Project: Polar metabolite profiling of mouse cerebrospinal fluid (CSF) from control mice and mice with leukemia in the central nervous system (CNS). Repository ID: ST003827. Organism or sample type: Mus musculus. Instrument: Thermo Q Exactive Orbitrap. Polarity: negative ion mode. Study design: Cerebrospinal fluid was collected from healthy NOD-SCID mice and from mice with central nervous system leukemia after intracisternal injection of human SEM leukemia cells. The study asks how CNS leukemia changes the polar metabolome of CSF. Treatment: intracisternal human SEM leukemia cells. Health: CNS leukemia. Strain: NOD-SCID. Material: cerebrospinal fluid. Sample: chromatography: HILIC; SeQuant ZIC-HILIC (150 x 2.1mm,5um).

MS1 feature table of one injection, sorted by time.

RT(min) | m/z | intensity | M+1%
17.20 | 156.955 | 9.3e5 | -
17.20 | 845.729 | 7.4e5 | -
17.20 | 387.879 | 6.9e5 | -
17.20 | 100.988 | 6.4e5 | -
17.20 | 720.770 | 5.5e5 | -
17.20 | 749.766 | 5.4e5 | -
17.22 | 442.865 | 1.8e6 | -
17.22 | 498.819 | 5.5e5 | -
17.22 | 401.370 | 4.2e6 | -
17.22 | 844.727 | 4.1e6 | -
17.22 | 453.850 | 3.9e6 | -
17.22 | 877.712 | 3.7e6 | -
17.22 | 296.919 | 3.3e6 | -
17.22 | 613.301 | 1.9e6 | 11
17.22 | 983.677 | 1.6e6 | -
17.22 | 666.282 | 1.5e6 | -
17.22 | 162.953 | 1.4e6 | -
17.22 | 792.245 | 1.3e6 | 61
17.22 | 873.383 | 1.1e6 | -
17.22 | 686.781 | 1.0e6 | -
17.22 | 84.991 | 8.4e5 | -
17.22 | 633.797 | 8.4e5 | -
17.22 | 91.638 | 6.7e5 | -
17.22 | 248.895 | 6.6e5 | -
17.22 | 168.973 | 4.8e5 | -
17.24 | 468.856 | 1.5e6 | -
17.24 | 400.896 | 7.5e5 | -
17.25 | 652.791 | 5.6e6 | -
17.25 | 484.851 | 4.8e6 | -
17.25 | 362.891 | 2.9e6 | 5
17.25 | 228.922 | 1.4e6 | -
17.25 | 311.930 | 1.3e6 | -
17.25 | 270.928 | 1.3e6 | -
17.25 | 692.785 | 1.1e6 | -
17.25 | 560.819 | 1.0e6 | -
17.25 | 696.778 | 9.8e5 | -
17.25 | 860.052 | 9.6e5 | -
17.25 | 91.639 | 9.4e5 | -
17.25 | 246.942 | 9.1e5 | -
17.25 | 389.878 | 8.0e5 | -
